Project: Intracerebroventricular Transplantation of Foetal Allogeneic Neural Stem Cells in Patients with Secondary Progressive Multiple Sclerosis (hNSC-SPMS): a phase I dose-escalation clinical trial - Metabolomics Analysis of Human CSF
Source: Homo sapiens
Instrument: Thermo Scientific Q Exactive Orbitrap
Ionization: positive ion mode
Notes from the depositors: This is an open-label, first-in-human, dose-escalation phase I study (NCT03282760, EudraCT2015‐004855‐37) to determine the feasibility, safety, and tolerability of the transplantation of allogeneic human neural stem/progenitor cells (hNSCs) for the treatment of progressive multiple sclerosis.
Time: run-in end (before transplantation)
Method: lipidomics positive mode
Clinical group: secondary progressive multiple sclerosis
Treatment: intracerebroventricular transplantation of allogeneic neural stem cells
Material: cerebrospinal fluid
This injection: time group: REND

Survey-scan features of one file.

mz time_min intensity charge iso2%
512.416 3.81 1.9e4 - -
454.236 3.81 1.1e4 - -
421.250 3.83 1.6e4 - -
340.358 3.83 1.3e4 - -
1081.959 3.83 1.3e4 - -
940.867 3.83 1.1e4 - -
420.319 3.83 1.1e4 - -
197.129 3.83 1.0e4 - -
357.140 3.83 9.7e3 - -
257.267 3.85 1.8e5 - -
527.320 3.85 6.5e4 - -
1116.997 3.85 2.5e4 1 -
433.331 3.85 9.6e3 - -
499.248 3.85 9.6e3 - -
316.321 3.88 3.1e4 - -
661.358 3.88 2.4e4 - -
1131.012 3.88 1.2e4 - -
716.379 3.88 1.1e4 - -
590.426 3.88 9.9e3 - -
144.102 3.90 1.3e4 - -
193.007 3.90 1.1e4 - -
523.189 3.90 9.9e3 - -
394.180 3.92 3.9e4 - -
202.180 3.92 2.0e4 - -
256.046 3.92 1.0e4 - -
227.083 3.94 2.2e4 - -
1285.185 3.94 1.3e4 1 -
413.192 3.94 1.3e4 - -
679.014 3.94 1.2e4 - -
136.084 3.96 1.2e4 - -
449.149 3.96 1.1e4 - -
509.291 3.98 1.1e4 - -
248.051 3.98 1.0e4 - -
448.270 4.01 7.1e4 - -
768.411 4.01 1.5e4 - -
300.079 4.01 1.0e4 - -
436.234 4.03 1.2e5 - -
467.244 4.03 2.5e4 - -
703.406 4.03 1.5e4 - -
401.160 4.03 1.3e4 - -
432.237 4.03 1.0e4 - -
607.566 4.03 8.9e3 - -
181.170 4.05 1.1e4 - -
497.154 4.05 9.3e3 - -
420.265 4.09 2.0e4 - -
379.202 4.11 1.5e4 - -
344.353 4.11 1.4e4 - -
642.343 4.14 6.2e4 - -
205.004 4.14 4.7e4 - -
173.096 4.14 4.5e4 - -
734.390 4.14 2.0e4 - -
300.168 4.14 1.9e4 - -
358.067 4.14 1.2e4 - -
195.186 4.14 1.0e4 - -
201.072 4.16 2.5e4 - -
450.249 4.16 2.4e4 - -
284.186 4.16 1.5e4 - -
479.285 4.16 1.4e4 - -
343.296 4.16 1.2e4 - -
192.110 4.18 5.5e4 - -
490.317 4.18 2.7e4 - -
449.274 4.18 2.4e4 - -
342.178 4.18 2.0e4 - -
454.236 4.18 1.3e4 - -
204.117 4.20 1.9e4 - -
479.186 4.22 3.0e4 - -
344.104 4.22 1.3e4 - -
552.209 4.22 1.2e4 - -
322.319 4.24 1.5e4 - -
528.323 4.24 1.4e4 - -
156.138 4.24 1.2e4 - -
362.105 4.24 1.1e4 - -
412.189 4.27 4.2e4 - -
473.290 4.27 2.3e4 - -
496.421 4.27 1.8e4 - -
452.395 4.27 1.4e4 - -
266.120 4.27 1.3e4 - -
517.211 4.27 1.1e4 - -
461.290 4.29 1.3e5 - -
290.269 4.29 3.4e4 - -
502.236 4.29 2.6e4 - -
527.186 4.29 1.9e4 - -
540.447 4.29 1.6e4 - -
679.367 4.29 1.4e4 - -
161.041 4.29 1.4e4 - -
304.079 4.29 1.3e4 - -
477.189 4.31 6.2e4 1 -
660.353 4.31 5.3e4 - -
436.145 4.31 4.4e4 - -
472.132 4.31 2.5e4 - -
401.232 4.31 2.5e4 - -
468.265 4.31 2.2e4 - -
220.103 4.33 6.9e4 - -
252.168 4.33 4.1e4 - -
525.189 4.33 3.7e4 - -
198.185 4.33 1.7e4 - -
475.092 4.33 1.3e4 - -
194.026 4.33 1.2e4 - -
401.160 4.33 1.1e4 - -
299.164 4.35 6.1e4 - -
437.139 4.35 6.1e4 - -
417.132 4.35 3.4e4 - -
480.323 4.35 2.7e4 - -
493.167 4.35 2.1e4 - -
399.166 4.35 1.8e4 - -
302.305 4.35 1.8e4 - -
419.128 4.35 1.7e4 - -
221.045 4.35 1.5e4 - -
359.186 4.35 1.4e4 - -
478.281 4.37 4.8e4 1 -
209.201 4.37 4.3e4 - -
462.294 4.37 3.8e4 - -
470.135 4.37 2.7e4 - -
444.151 4.37 1.8e4 - -
556.442 4.37 1.6e4 - -
379.131 4.37 1.6e4 - -
231.068 4.37 1.2e4 - -
141.139 4.40 8.3e4 - -
720.410 4.40 3.2e4 1 -
643.347 4.40 3.0e4 - -
204.020 4.40 2.7e4 - -
501.233 4.40 2.6e4 - -
383.222 4.40 2.1e4 - -
762.457 4.40 1.8e4 - -
401.196 4.40 1.7e4 - -
219.074 4.40 1.5e4 - -
442.179 4.40 1.4e4 - -
243.119 4.42 3.0e4 - -
212.037 4.42 2.1e4 - -
248.051 4.42 1.9e4 - -
168.037 4.42 1.3e4 - -
419.262 4.44 1.4e5 - -
467.263 4.44 1.1e5 - -
462.161 4.44 5.9e4 - -
264.148 4.44 2.9e4 - -
526.282 4.44 2.2e4 - -
274.274 4.46 5.4e4 - -
433.109 4.46 2.5e4 - -
430.244 4.46 1.8e4 - -
300.168 4.46 1.7e4 - -
776.991 4.46 1.4e4 - -
348.099 4.46 1.3e4 - -
613.166 4.46 1.2e4 - -
244.103 4.46 1.2e4 - -
203.093 4.48 3.4e4 - -
575.105 4.48 2.0e4 - -
224.098 4.48 1.6e4 - -
792.964 4.48 1.3e4 - -
210.102 4.48 1.3e4 - -
520.186 4.48 1.2e4 - -
245.186 4.48 1.2e4 - -
220.140 4.48 1.2e4 - -
171.113 4.48 1.2e4 - -
225.196 4.50 4.8e4 - -
239.101 4.50 3.2e4 - -
238.106 4.50 2.7e4 - -
504.208 4.50 2.5e4 - -
419.207 4.50 2.1e4 - -
438.142 4.50 2.0e4 - -
329.175 4.50 1.4e4 - -
546.400 4.50 1.3e4 - -
341.175 4.53 7.5e4 - -
170.154 4.53 3.5e4 - -
184.170 4.53 3.1e4 - -
193.007 4.53 1.9e4 - -
241.173 4.53 1.3e4 - -
205.117 4.53 1.3e4 - -
181.170 4.53 1.3e4 - -
247.051 4.55 1.6e5 - -
418.223 4.55 1.4e5 - -
257.168 4.55 2.9e4 - -
538.317 4.55 2.5e4 - -
200.165 4.55 2.5e4 - -
225.209 4.55 2.0e4 - -
387.181 4.55 1.9e4 - -
170.165 4.55 1.7e4 - -
526.191 4.55 1.5e4 - -
519.236 4.55 1.5e4 - -
189.091 4.55 1.5e4 - -
703.407 4.55 1.4e4 - -
764.574 4.55 1.1e4 - -
142.123 4.55 1.1e4 - -
155.154 4.57 2.5e5 1 -
262.150 4.57 1.5e5 - -
130.159 4.57 1.1e5 - -
420.247 4.57 9.1e4 - -
184.189 4.57 6.2e4 - -
493.259 4.57 2.6e4 - -
432.247 4.57 2.0e4 - -
158.154 4.57 1.6e4 - -
768.412 4.57 1.6e4 - -
240.103 4.57 1.5e4 - -
424.363 4.57 1.5e4 - -
452.123 4.57 1.5e4 - -
169.170 4.59 2.0e5 1 -
441.176 4.59 3.6e4 - -
764.180 4.59 1.3e4 - -
485.273 4.61 2.2e5 1 -
437.273 4.61 2.0e5 1 -
290.082 4.61 6.7e4 - -
396.229 4.61 6.6e4 - -
226.180 4.61 4.0e4 - -
271.051 4.61 3.9e4 - -
498.249 4.61 1.6e4 - -
540.447 4.61 1.5e4 - -
239.225 4.61 1.3e4 - -
228.020 4.63 3.7e4 - -
419.227 4.63 3.6e4 - -
497.154 4.63 1.3e4 - -
360.208 4.66 4.8e4 - -
437.238 4.66 2.9e4 - -
297.243 4.66 1.5e4 - -
526.317 4.68 1.7e5 - -
479.320 4.68 1.4e5 - -
248.035 4.68 3.1e4 - -
430.259 4.68 3.0e4 - -
154.142 4.68 3.0e4 - -
468.390 4.68 2.2e4 - -
351.002 4.68 1.6e4 - -
463.163 4.70 2.4e4 - -
776.991 4.70 1.4e4 - -
435.142 4.72 1.5e5 - -
453.117 4.72 1.4e4 - -
459.187 4.74 1.2e5 1 -
451.120 4.74 5.9e4 - -
478.139 4.74 3.8e4 - -
255.103 4.74 3.7e4 - -
678.364 4.74 3.2e4 - -
278.128 4.74 2.6e4 - -
457.153 4.74 2.3e4 - -
175.064 4.77 1.7e5 - -
319.056 4.77 1.6e5 - -
159.033 4.77 1.6e5 - -
140.002 4.77 1.6e5 - -
218.070 4.77 1.5e5 - -
218.107 4.77 1.5e5 - -
301.045 4.77 1.4e5 - -
303.078 4.77 1.3e5 1 -
235.122 4.77 1.3e5 - -
237.138 4.77 1.2e5 - -
177.080 4.77 1.1e5 - -
342.072 4.77 1.1e5 - -
237.101 4.77 1.0e5 - -
326.094 4.77 1.0e5 - -
217.112 4.77 8.8e4 - -
146.154 4.77 8.5e4 - -
158.049 4.77 8.2e4 - -
260.154 4.77 7.9e4 - -
249.254 4.77 7.9e4 - -
277.169 4.77 7.3e4 - -
475.165 4.77 7.0e4 - -
216.091 4.77 6.4e4 - -
279.185 4.77 6.2e4 - -
345.100 4.77 6.1e4 - -
321.080 4.77 6.0e4 - -
236.073 4.77 6.0e4 - -
204.090 4.77 5.8e4 - -
235.238 4.77 5.6e4 - -
241.123 4.77 5.6e4 - -
279.112 4.77 5.2e4 - -
337.058 4.77 5.2e4 - -
142.035 4.77 5.1e4 - -
239.126 4.77 4.9e4 - -
323.077 4.77 4.6e4 - -
198.080 4.77 4.5e4 - -
201.109 4.77 4.4e4 - -
256.184 4.77 4.1e4 - -
199.039 4.77 4.1e4 - -
195.054 4.77 4.0e4 - -
238.061 4.77 3.9e4 - -
247.114 4.77 3.9e4 - -
496.340 4.77 3.9e4 - -
258.138 4.77 3.8e4 - -
266.145 4.77 3.3e4 - -
217.075 4.77 3.2e4 - -
230.248 4.77 3.2e4 - -
176.023 4.77 2.7e4 - -
524.372 4.77 2.7e4 - -
222.093 4.77 2.1e4 - -
205.067 4.77 2.1e4 - -
224.098 4.77 2.0e4 - -
161.066 4.79 1.9e5 1 -
181.029 4.79 1.8e5 - -
165.051 4.79 1.6e5 - -
185.082 4.79 1.5e5 - -
178.050 4.79 1.4e5 - -
220.028 4.79 1.3e5 - -
158.012 4.79 1.2e5 - -
241.086 4.79 1.2e5 - -
161.015 4.79 1.2e5 - -
225.109 4.79 1.1e5 - -
241.036 4.79 9.6e4 - -
155.996 4.79 9.1e4 - -
197.022 4.79 8.5e4 - -
143.055 4.79 7.9e4 - -
305.110 4.79 7.7e4 - -
160.017 4.79 7.4e4 - -
140.986 4.79 7.2e4 - -
140.996 4.79 6.9e4 - -
319.018 4.79 6.7e4 - -
176.983 4.79 6.5e4 - -
180.046 4.79 6.5e4 - -
201.097 4.79 6.5e4 - -
216.053 4.79 6.1e4 - -
179.077 4.79 5.6e4 - -
158.973 4.79 5.6e4 - -
179.048 4.79 5.1e4 - -
160.007 4.79 4.9e4 - -
237.064 4.79 4.9e4 - -
261.155 4.79 4.4e4 - -
261.181 4.79 3.5e4 - -
222.005 4.79 2.9e4 - -
284.332 4.79 2.5e4 - -
217.012 4.79 1.7e4 - -
141.984 4.81 1.3e5 - -
181.015 4.81 1.2e5 - -
247.167 4.81 1.1e5 - -
175.986 4.81 9.0e4 - -
157.975 4.81 8.3e4 - -
183.010 4.81 5.5e4 - -
175.001 4.81 4.7e4 - -
204.994 4.81 4.7e4 - -
182.022 4.81 4.3e4 - -
177.981 4.81 3.9e4 - -
216.028 4.81 2.6e4 - -
142.991 4.81 2.5e4 - -
220.971 4.81 2.1e4 - -
249.002 4.81 2.0e4 - -
280.954 4.83 3.9e4 - -
146.165 4.83 3.9e4 - -
362.958 4.83 3.2e4 - -
164.921 4.85 6.2e4 - -
154.120 4.85 4.0e4 - -
140.105 4.85 2.8e4 - -
284.870 4.85 1.3e4 - -
379.131 4.87 1.1e4 - -
